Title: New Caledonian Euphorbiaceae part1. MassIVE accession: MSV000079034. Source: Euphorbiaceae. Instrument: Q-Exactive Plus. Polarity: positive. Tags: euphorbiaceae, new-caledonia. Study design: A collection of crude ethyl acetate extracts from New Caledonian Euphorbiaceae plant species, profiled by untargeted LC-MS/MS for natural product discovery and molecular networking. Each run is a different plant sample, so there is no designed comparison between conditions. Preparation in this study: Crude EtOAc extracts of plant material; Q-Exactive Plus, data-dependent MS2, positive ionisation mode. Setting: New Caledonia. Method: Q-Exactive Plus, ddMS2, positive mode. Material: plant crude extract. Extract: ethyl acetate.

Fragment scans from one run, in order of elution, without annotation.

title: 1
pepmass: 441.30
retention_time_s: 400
x: [69.070, 81.070, 95.086, 107.086, 109.101, 119.086, 121.101, 123.117, 135.117, 137.060]
h: [100, 67, 87, 46, 71, 39, 51, 39, 46, 86]

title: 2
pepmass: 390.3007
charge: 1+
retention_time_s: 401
x: [81.070, 86.061, 87.044, 95.086, 104.071, 109.101, 135.117, 149.132, 245.226, 330.279]
h: [15, 71, 51, 41, 76, 15, 36, 46, 31, 100]

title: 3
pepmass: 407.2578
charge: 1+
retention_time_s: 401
x: [91.055, 95.086, 105.034, 105.070, 109.101, 119.086, 123.117, 133.101, 137.096, 229.159]
h: [31, 16, 95, 25, 18, 18, 16, 100, 21, 58]

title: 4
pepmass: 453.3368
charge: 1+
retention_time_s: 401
x: [81.070, 95.086, 107.086, 109.101, 119.086, 121.101, 133.101, 269.189, 407.331, 408.335]
h: [10, 15, 8, 11, 11, 9, 8, 10, 100, 21]

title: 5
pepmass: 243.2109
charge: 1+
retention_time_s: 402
x: [81.070, 95.086, 105.070, 119.086, 121.101, 133.101, 147.117, 173.132, 187.148, 243.211]
h: [17, 18, 18, 21, 18, 19, 18, 24, 20, 100]

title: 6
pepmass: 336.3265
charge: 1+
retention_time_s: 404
x: [55.055, 57.071, 67.055, 69.071, 81.070, 83.086, 95.086, 97.102, 109.102, 121.102]
h: [35, 32, 52, 80, 100, 79, 100, 56, 77, 34]

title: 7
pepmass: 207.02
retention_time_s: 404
x: [95.086, 107.086, 115.964, 116.973, 119.086, 133.101, 133.975, 135.117, 147.117, 189.164]
h: [3, 5, 100, 4, 4, 5, 24, 12, 4, 11]

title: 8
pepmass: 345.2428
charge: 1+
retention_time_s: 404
x: [95.086, 105.070, 109.101, 123.117, 133.101, 183.117, 211.148, 239.179, 267.211, 285.221]
h: [38, 44, 23, 35, 100, 21, 24, 35, 35, 41]

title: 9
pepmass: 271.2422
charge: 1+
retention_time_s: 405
x: [81.070, 95.086, 105.070, 109.101, 149.133, 161.132, 175.148, 201.164, 215.179, 271.242]
h: [30, 30, 28, 42, 27, 25, 45, 56, 25, 100]

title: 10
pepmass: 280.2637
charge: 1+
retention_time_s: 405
x: [55.055, 57.071, 67.055, 69.071, 81.070, 83.086, 95.086, 97.102, 109.101, 123.117]
h: [22, 22, 62, 51, 100, 47, 95, 33, 56, 28]

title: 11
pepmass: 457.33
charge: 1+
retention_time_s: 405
x: [81.070, 95.086, 107.086, 109.101, 121.101, 135.117, 137.132, 189.164, 301.179, 439.321]
h: [25, 44, 36, 37, 36, 23, 28, 23, 24, 100]

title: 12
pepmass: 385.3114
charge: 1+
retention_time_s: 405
x: [67.055, 81.070, 93.070, 95.086, 107.086, 109.102, 121.101, 125.060, 135.117, 139.075]
h: [35, 62, 21, 59, 24, 39, 28, 100, 26, 28]

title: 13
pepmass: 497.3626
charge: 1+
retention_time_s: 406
x: [63.927, 81.070, 95.086, 107.086, 109.101, 119.086, 121.102, 189.164, 201.164, 497.364]
h: [31, 33, 49, 31, 33, 31, 31, 32, 50, 100]

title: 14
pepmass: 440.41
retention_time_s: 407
x: [60.045, 69.070, 81.070, 95.086, 107.086, 109.101, 121.101, 123.117, 137.132, 186.185]
h: [100, 20, 39, 55, 23, 33, 23, 22, 26, 36]

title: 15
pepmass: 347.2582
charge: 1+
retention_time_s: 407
x: [69.070, 81.070, 95.086, 109.101, 173.132, 185.132, 187.148, 199.148, 213.164, 269.226]
h: [31, 35, 60, 36, 45, 39, 32, 43, 59, 100]

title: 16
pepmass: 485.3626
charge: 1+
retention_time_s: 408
x: [81.070, 95.086, 107.086, 109.101, 119.086, 121.101, 123.117, 133.101, 135.117, 161.133]
h: [64, 100, 87, 77, 50, 82, 51, 49, 48, 67]

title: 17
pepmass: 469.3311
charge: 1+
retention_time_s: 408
x: [99.044, 119.086, 121.101, 175.112, 215.143, 229.159, 233.153, 247.169, 451.321, 469.332]
h: [17, 15, 14, 19, 27, 100, 44, 17, 29, 16]

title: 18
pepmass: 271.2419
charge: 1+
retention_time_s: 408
x: [81.070, 95.086, 109.101, 149.132, 161.132, 175.148, 187.148, 201.163, 215.179, 271.242]
h: [36, 38, 40, 35, 29, 40, 28, 34, 33, 100]

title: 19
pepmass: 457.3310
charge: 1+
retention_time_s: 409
x: [81.071, 95.086, 107.086, 109.102, 121.101, 135.117, 137.132, 301.178, 421.310, 439.320]
h: [28, 51, 33, 35, 37, 23, 26, 29, 28, 100]

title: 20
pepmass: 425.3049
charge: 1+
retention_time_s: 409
x: [81.070, 95.086, 109.101, 137.132, 287.164, 301.180, 341.213, 341.283, 353.284, 425.305]
h: [20, 41, 20, 36, 32, 19, 20, 44, 33, 100]

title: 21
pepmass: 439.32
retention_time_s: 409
x: [69.070, 81.070, 83.086, 95.086, 107.086, 109.101, 121.101, 123.117, 137.132, 213.164]
h: [17, 75, 13, 99, 15, 54, 16, 55, 100, 21]

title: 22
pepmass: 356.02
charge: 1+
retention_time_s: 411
x: [95.086, 266.998, 322.986, 339.990, 340.993, 341.987, 356.017]
h: [3, 4, 2, 100, 36, 63, 96]

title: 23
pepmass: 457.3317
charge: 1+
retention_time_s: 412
x: [95.086, 109.101, 121.101, 123.117, 133.101, 393.315, 411.326, 412.330, 421.310, 439.320]
h: [22, 15, 17, 12, 11, 39, 100, 20, 20, 20]

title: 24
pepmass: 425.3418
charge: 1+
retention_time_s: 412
x: [69.071, 81.070, 95.086, 97.102, 107.086, 109.101, 119.086, 121.101, 133.101, 177.164]
h: [38, 60, 100, 57, 55, 77, 38, 68, 38, 56]

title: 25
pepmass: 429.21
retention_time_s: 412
x: [116.972, 231.068, 245.083, 285.115, 286.121, 297.115, 299.131, 301.146, 319.157, 406.189]
h: [100, 11, 7, 36, 9, 8, 18, 14, 17, 11]

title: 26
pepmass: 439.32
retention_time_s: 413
x: [81.070, 95.086, 107.086, 109.101, 121.101, 133.101, 137.132, 203.179, 393.315, 411.326]
h: [34, 63, 29, 34, 38, 28, 30, 27, 30, 100]

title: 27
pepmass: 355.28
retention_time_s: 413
x: [69.069, 81.069, 95.085, 109.100, 266.996, 311.995, 339.990, 340.993]
h: [2, 5, 3, 3, 3, 3, 100, 11]

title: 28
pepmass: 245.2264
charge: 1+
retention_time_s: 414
x: [81.070, 95.086, 107.086, 109.101, 121.101, 135.117, 149.132, 161.132, 163.148, 245.226]
h: [68, 100, 56, 59, 67, 84, 96, 64, 54, 90]

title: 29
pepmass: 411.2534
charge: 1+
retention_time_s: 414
x: [123.044, 125.060, 135.044, 137.060, 139.076, 149.060, 151.075, 163.075, 175.075, 411.252]
h: [46, 81, 100, 18, 17, 16, 17, 24, 24, 57]

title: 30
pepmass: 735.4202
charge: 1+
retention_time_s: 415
x: [181.072, 193.086, 253.079, 441.235, 457.231, 458.235, 513.257, 514.263, 679.357, 735.419]
h: [4, 6, 6, 14, 100, 10, 5, 7, 10, 40]

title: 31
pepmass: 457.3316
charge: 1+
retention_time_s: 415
x: [95.086, 107.086, 109.102, 119.086, 121.101, 133.101, 161.133, 189.164, 217.159, 411.326]
h: [34, 39, 35, 24, 32, 21, 54, 26, 100, 27]

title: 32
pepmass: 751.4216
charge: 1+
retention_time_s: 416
x: [239.063, 289.073, 399.190, 441.238, 444.145, 457.233, 500.250, 675.361, 703.391, 718.412]
h: [27, 21, 19, 28, 26, 100, 26, 34, 42, 22]

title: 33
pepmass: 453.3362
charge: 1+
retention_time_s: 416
x: [81.070, 95.086, 107.086, 109.101, 119.086, 121.101, 135.117, 175.148, 189.164, 453.340]
h: [39, 65, 44, 47, 69, 48, 42, 70, 100, 47]

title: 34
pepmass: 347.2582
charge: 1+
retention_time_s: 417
x: [95.086, 107.086, 109.101, 131.086, 173.133, 185.133, 187.148, 199.148, 213.164, 269.226]
h: [53, 26, 34, 27, 36, 28, 29, 35, 53, 100]

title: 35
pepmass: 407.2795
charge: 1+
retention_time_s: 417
x: [57.071, 67.055, 81.070, 85.102, 95.086, 109.101, 111.044, 113.096, 123.117, 129.055]
h: [23, 48, 76, 52, 88, 49, 57, 40, 23, 100]

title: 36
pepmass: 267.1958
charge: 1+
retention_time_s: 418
x: [69.071, 81.070, 83.086, 95.086, 125.060, 139.075, 143.070, 151.075, 249.185, 267.193]
h: [21, 6, 8, 8, 100, 15, 10, 37, 40, 16]

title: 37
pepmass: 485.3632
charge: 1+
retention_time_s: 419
x: [95.086, 135.117, 175.148, 189.164, 217.159, 235.169, 271.206, 425.342, 426.345, 485.368]
h: [6, 7, 9, 31, 6, 6, 6, 100, 19, 9]

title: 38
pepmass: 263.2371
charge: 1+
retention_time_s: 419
x: [67.055, 69.071, 81.071, 83.086, 93.070, 95.086, 109.102, 121.102, 123.117, 263.237]
h: [68, 20, 100, 20, 21, 87, 56, 20, 25, 22]

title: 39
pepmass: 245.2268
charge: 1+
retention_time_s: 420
x: [81.071, 93.071, 95.086, 107.086, 121.102, 133.102, 147.117, 161.133, 175.149, 245.227]
h: [57, 44, 66, 43, 65, 72, 52, 80, 51, 100]

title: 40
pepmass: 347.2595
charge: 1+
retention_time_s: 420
x: [63.909, 95.086, 109.102, 121.102, 135.117, 173.133, 185.133, 199.148, 213.164, 269.227]
h: [38, 58, 44, 37, 36, 48, 42, 40, 60, 100]

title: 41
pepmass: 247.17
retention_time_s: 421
x: [95.086, 107.086, 119.086, 121.102, 133.101, 145.101, 159.117, 173.133, 177.091, 201.164]
h: [25, 29, 39, 20, 59, 29, 33, 19, 40, 100]

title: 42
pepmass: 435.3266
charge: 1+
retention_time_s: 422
x: [95.086, 107.086, 109.101, 119.086, 121.101, 133.101, 163.148, 175.148, 177.164, 201.164]
h: [80, 79, 56, 53, 99, 82, 55, 100, 86, 53]

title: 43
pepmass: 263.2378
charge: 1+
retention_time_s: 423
x: [67.055, 69.071, 81.070, 93.070, 95.086, 109.102, 121.101, 123.117, 133.101, 263.237]
h: [69, 25, 100, 22, 88, 59, 23, 21, 22, 21]

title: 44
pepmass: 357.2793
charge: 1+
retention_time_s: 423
x: [81.070, 95.086, 107.086, 109.102, 201.128, 215.143, 321.258, 339.269, 340.272, 357.279]
h: [7, 13, 8, 7, 90, 14, 8, 66, 8, 100]

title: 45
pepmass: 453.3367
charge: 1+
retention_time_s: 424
x: [95.086, 97.029, 107.086, 109.102, 121.102, 161.096, 181.086, 255.139, 285.221, 315.159]
h: [55, 68, 33, 36, 35, 38, 34, 41, 100, 32]

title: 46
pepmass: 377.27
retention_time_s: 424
x: [67.055, 79.055, 81.071, 93.070, 95.086, 107.086, 109.102, 121.102, 135.117, 149.133]
h: [78, 66, 88, 100, 84, 67, 38, 67, 51, 42]

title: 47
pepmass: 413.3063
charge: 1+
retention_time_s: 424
x: [81.070, 95.086, 109.102, 121.101, 123.117, 163.112, 257.154, 367.300, 395.295, 413.306]
h: [20, 30, 17, 18, 16, 18, 56, 36, 65, 100]

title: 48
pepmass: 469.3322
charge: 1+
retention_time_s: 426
x: [81.070, 95.086, 107.086, 109.101, 121.101, 201.128, 405.316, 423.327, 433.310, 451.321]
h: [45, 78, 34, 47, 42, 46, 42, 52, 100, 73]

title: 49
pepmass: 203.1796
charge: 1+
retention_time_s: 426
x: [81.070, 95.086, 105.070, 107.086, 109.101, 119.086, 133.101, 147.117, 161.132, 203.179]
h: [37, 50, 33, 21, 41, 40, 49, 100, 28, 91]

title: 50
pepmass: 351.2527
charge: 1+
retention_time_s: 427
x: [67.055, 81.070, 93.070, 95.086, 107.086, 109.102, 133.101, 135.117, 161.096, 179.107]
h: [20, 32, 37, 28, 48, 17, 60, 30, 50, 100]

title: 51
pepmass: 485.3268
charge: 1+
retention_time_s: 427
x: [64.050, 69.071, 81.070, 95.086, 107.086, 109.102, 121.101, 123.081, 173.096, 269.190]
h: [57, 64, 62, 100, 69, 67, 66, 47, 49, 76]

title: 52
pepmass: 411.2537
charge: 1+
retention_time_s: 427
x: [81.070, 95.086, 121.102, 123.044, 125.060, 135.044, 137.060, 163.075, 175.075, 411.252]
h: [21, 30, 20, 48, 83, 100, 20, 27, 23, 69]

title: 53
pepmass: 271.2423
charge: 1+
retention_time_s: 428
x: [81.071, 95.086, 109.102, 121.102, 149.133, 161.133, 163.148, 175.148, 215.180, 271.242]
h: [30, 45, 41, 29, 36, 33, 28, 36, 29, 100]

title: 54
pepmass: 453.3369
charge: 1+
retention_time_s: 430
x: [81.070, 95.086, 107.086, 109.102, 119.086, 121.101, 149.133, 175.148, 383.331, 453.343]
h: [53, 99, 55, 86, 52, 72, 56, 60, 84, 100]

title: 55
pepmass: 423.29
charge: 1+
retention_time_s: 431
x: [69.071, 81.070, 95.086, 109.101, 121.101, 215.107, 225.128, 285.149, 363.268, 423.286]
h: [28, 35, 61, 32, 27, 54, 31, 100, 38, 92]

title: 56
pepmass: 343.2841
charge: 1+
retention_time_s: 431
x: [67.055, 69.071, 81.071, 83.086, 95.086, 97.102, 107.086, 109.102, 121.102, 135.117]
h: [54, 72, 70, 60, 76, 47, 48, 43, 100, 75]

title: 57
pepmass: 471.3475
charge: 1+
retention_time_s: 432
x: [95.086, 366.291, 367.300, 383.331, 384.335, 425.342, 426.297, 435.327, 453.337, 454.341]
h: [14, 10, 10, 71, 13, 33, 13, 18, 100, 22]

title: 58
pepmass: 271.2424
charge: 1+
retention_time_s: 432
x: [81.070, 95.086, 109.102, 121.101, 149.133, 161.133, 175.148, 201.164, 215.180, 271.242]
h: [32, 58, 51, 29, 40, 45, 37, 28, 29, 100]

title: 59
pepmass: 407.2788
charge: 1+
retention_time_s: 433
x: [67.055, 69.071, 81.070, 83.086, 95.086, 107.086, 109.102, 121.101, 145.101, 361.274]
h: [40, 54, 82, 37, 100, 52, 55, 52, 34, 38]

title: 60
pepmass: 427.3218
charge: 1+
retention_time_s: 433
x: [69.071, 95.086, 121.101, 135.117, 243.175, 273.221, 340.276, 381.316, 382.319, 427.321]
h: [5, 5, 5, 6, 10, 21, 6, 100, 15, 36]

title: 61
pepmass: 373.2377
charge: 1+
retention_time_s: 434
x: [68.998, 91.055, 105.070, 111.044, 117.070, 123.044, 131.086, 139.039, 145.101, 149.060]
h: [15, 100, 18, 36, 39, 49, 62, 57, 17, 20]

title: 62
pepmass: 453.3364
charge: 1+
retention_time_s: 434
x: [95.086, 107.086, 109.101, 119.086, 121.101, 133.101, 149.132, 175.148, 189.164, 201.164]
h: [83, 76, 71, 68, 88, 100, 52, 64, 86, 68]

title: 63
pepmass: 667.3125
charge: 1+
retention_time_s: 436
x: [63.902, 459.215, 460.224, 461.233, 473.234, 533.256, 593.275, 607.292, 608.296, 667.313]
h: [5, 5, 7, 10, 6, 6, 7, 100, 18, 31]

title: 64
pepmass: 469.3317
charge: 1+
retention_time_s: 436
x: [63.936, 81.070, 95.086, 109.101, 119.086, 121.101, 137.132, 423.326, 424.330, 433.311]
h: [19, 21, 43, 22, 17, 27, 17, 100, 20, 35]

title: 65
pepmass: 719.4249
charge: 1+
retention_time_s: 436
x: [63.902, 63.905, 94.027, 163.048, 370.199, 441.236, 442.240, 719.424]
h: [3, 2, 1, 1, 7, 20, 3, 100]

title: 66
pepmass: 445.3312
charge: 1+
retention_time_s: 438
x: [69.071, 81.070, 95.086, 107.086, 109.102, 113.060, 121.101, 123.044, 135.117, 147.117]
h: [77, 42, 55, 53, 45, 100, 62, 54, 58, 43]

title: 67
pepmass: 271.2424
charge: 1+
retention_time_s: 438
x: [81.070, 95.086, 105.070, 109.102, 149.133, 161.133, 163.148, 175.148, 215.180, 271.242]
h: [35, 47, 36, 54, 52, 36, 36, 33, 37, 100]

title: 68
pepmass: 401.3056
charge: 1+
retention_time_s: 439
x: [95.086, 109.101, 137.133, 245.154, 287.201, 341.284, 355.300, 383.295, 384.298, 401.302]
h: [9, 10, 9, 10, 6, 15, 12, 100, 14, 16]

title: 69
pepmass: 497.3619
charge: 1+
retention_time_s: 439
x: [95.086, 109.101, 113.060, 119.086, 121.101, 135.044, 147.117, 175.075, 203.180, 497.364]
h: [49, 22, 100, 20, 18, 25, 23, 29, 44, 74]

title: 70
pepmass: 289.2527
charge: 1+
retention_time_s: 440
x: [81.070, 95.086, 107.086, 109.101, 121.101, 123.117, 149.132, 163.148, 271.242, 289.252]
h: [18, 23, 16, 18, 20, 17, 24, 100, 28, 16]

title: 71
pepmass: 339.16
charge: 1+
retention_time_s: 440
x: [159.011, 169.032, 171.011, 172.990, 176.985, 187.006, 191.001, 201.022, 205.017, 227.037]
h: [24, 18, 20, 27, 54, 48, 100, 19, 25, 21]

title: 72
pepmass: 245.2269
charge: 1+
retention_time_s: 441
x: [81.070, 95.086, 105.070, 119.086, 121.101, 133.101, 147.117, 161.133, 175.148, 245.226]
h: [49, 60, 40, 53, 50, 74, 65, 65, 44, 100]

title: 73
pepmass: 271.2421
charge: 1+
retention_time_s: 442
x: [81.070, 95.086, 109.102, 121.101, 149.133, 161.132, 175.148, 201.164, 215.180, 271.242]
h: [31, 46, 53, 31, 33, 33, 34, 30, 32, 100]

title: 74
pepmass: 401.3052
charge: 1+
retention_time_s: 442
x: [107.050, 113.060, 123.044, 125.060, 135.044, 137.060, 151.076, 163.075, 341.284, 401.303]
h: [31, 39, 100, 62, 52, 15, 22, 23, 30, 18]

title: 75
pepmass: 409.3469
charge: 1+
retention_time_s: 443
x: [81.070, 95.086, 107.086, 109.102, 121.101, 149.133, 163.148, 175.148, 187.148, 203.180]
h: [41, 100, 57, 63, 54, 42, 42, 52, 40, 68]

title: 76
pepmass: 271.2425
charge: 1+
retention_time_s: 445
x: [95.086, 105.070, 107.086, 109.101, 149.132, 161.132, 163.148, 175.148, 215.179, 271.242]
h: [39, 29, 26, 51, 55, 33, 33, 36, 39, 100]

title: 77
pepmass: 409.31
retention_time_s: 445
x: [81.070, 95.086, 107.086, 109.102, 121.101, 133.101, 135.117, 175.148, 203.180, 409.310]
h: [16, 36, 20, 21, 20, 13, 14, 16, 19, 100]

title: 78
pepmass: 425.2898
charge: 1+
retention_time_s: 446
x: [69.071, 81.070, 83.086, 95.086, 107.086, 109.101, 119.086, 121.101, 135.117, 149.133]
h: [58, 71, 38, 100, 46, 72, 30, 52, 48, 32]

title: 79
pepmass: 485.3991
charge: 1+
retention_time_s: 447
x: [81.070, 95.086, 107.086, 109.101, 121.101, 123.081, 123.117, 135.081, 135.117, 137.133]
h: [61, 88, 24, 39, 22, 15, 39, 15, 16, 100]

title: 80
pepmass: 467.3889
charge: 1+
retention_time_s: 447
x: [81.070, 95.086, 107.086, 109.101, 121.101, 133.101, 135.117, 147.117, 161.132, 217.195]
h: [56, 100, 70, 95, 69, 46, 47, 55, 64, 46]

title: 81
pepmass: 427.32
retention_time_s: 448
x: [69.071, 81.071, 95.086, 107.086, 109.102, 119.086, 121.101, 123.117, 133.101, 135.117]
h: [40, 48, 100, 49, 84, 33, 82, 45, 37, 40]

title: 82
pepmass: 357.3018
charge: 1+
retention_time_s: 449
x: [67.055, 69.071, 81.071, 83.086, 95.086, 97.102, 107.086, 109.102, 121.102, 135.118]
h: [50, 74, 69, 65, 82, 50, 49, 57, 100, 76]

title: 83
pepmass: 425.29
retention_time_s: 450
x: [69.071, 81.071, 95.087, 107.087, 109.102, 119.087, 121.102, 123.118, 135.118, 147.118]
h: [57, 78, 100, 52, 75, 35, 54, 38, 48, 36]

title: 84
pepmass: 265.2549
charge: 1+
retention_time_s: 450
x: [55.055, 67.055, 69.071, 81.071, 83.087, 95.087, 97.102, 109.102, 121.102, 135.118]
h: [40, 60, 100, 78, 83, 93, 69, 53, 75, 55]

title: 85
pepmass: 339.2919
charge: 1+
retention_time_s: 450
x: [55.055, 57.035, 57.071, 67.055, 69.071, 81.071, 83.087, 95.087, 97.102, 109.102]
h: [49, 34, 37, 36, 100, 55, 78, 63, 53, 34]

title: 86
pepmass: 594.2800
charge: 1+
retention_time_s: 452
x: [447.218, 460.227, 461.234, 462.238, 492.255, 505.223, 533.258, 534.261, 535.265, 594.282]
h: [4, 15, 17, 7, 4, 9, 100, 61, 6, 53]

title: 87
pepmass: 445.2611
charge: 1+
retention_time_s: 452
x: [107.050, 111.045, 123.045, 124.049, 135.045, 137.061, 138.064, 139.040, 149.061, 163.077]
h: [11, 17, 81, 9, 31, 100, 13, 11, 12, 16]

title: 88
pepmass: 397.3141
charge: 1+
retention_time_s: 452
x: [95.087, 107.087, 109.102, 121.102, 123.082, 123.118, 137.097, 165.129, 231.176, 397.314]
h: [58, 36, 39, 100, 39, 41, 75, 78, 39, 44]

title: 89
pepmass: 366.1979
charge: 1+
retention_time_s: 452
x: [131.002, 167.038, 170.996, 174.992, 181.054, 185.013, 189.007, 199.028, 203.023, 320.298]
h: [17, 18, 31, 60, 20, 50, 100, 22, 35, 31]

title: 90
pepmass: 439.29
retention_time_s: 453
x: [81.071, 95.087, 109.103, 121.103, 123.045, 125.061, 135.045, 139.077, 163.077, 439.285]
h: [22, 29, 20, 19, 44, 85, 100, 21, 21, 39]

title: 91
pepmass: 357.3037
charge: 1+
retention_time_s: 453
x: [67.056, 69.071, 81.071, 83.087, 95.087, 97.103, 107.087, 109.103, 121.103, 135.119]
h: [56, 72, 88, 80, 91, 59, 54, 50, 100, 89]

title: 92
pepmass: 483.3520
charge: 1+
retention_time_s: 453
x: [133.103, 161.098, 175.114, 215.145, 229.161, 231.177, 233.156, 243.177, 247.172, 465.342]
h: [15, 18, 29, 35, 100, 15, 38, 15, 25, 15]

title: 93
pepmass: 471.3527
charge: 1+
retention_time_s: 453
x: [95.087, 107.087, 109.103, 161.134, 217.161, 393.320, 411.330, 412.335, 421.314, 439.327]
h: [28, 21, 24, 28, 45, 44, 100, 19, 21, 21]

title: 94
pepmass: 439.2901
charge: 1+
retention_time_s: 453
x: [81.071, 95.087, 123.045, 125.061, 135.045, 139.076, 151.076, 163.076, 175.077, 439.286]
h: [19, 23, 45, 90, 100, 20, 16, 21, 17, 35]

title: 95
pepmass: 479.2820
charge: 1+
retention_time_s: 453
x: [57.071, 63.941, 63.944, 69.071, 71.086, 81.071, 89.061, 95.087, 107.086, 479.278]
h: [4, 5, 26, 4, 3, 8, 10, 5, 4, 100]

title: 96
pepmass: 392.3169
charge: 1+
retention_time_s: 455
x: [69.071, 81.070, 95.086, 149.024, 306.279, 346.311, 347.314, 364.322, 374.306, 392.316]
h: [3, 3, 4, 4, 3, 100, 12, 2, 15, 5]

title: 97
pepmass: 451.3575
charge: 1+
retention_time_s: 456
x: [81.070, 95.086, 107.086, 121.101, 133.101, 135.117, 149.133, 163.148, 241.195, 255.211]
h: [56, 53, 42, 35, 44, 40, 90, 100, 35, 52]

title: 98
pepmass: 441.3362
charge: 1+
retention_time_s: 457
x: [81.070, 95.086, 107.086, 109.101, 119.086, 121.101, 123.117, 133.101, 135.117, 147.117]
h: [49, 100, 60, 96, 36, 82, 37, 46, 40, 36]

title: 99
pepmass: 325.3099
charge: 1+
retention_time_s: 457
x: [55.055, 57.071, 69.070, 81.070, 83.086, 95.086, 97.101, 109.101, 111.117, 123.117]
h: [38, 22, 94, 57, 65, 100, 57, 76, 24, 40]

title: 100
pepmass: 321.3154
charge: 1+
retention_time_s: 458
x: [55.055, 57.071, 67.055, 69.071, 81.070, 83.086, 95.086, 97.102, 109.101, 121.101]
h: [45, 41, 42, 100, 73, 84, 79, 70, 50, 40]
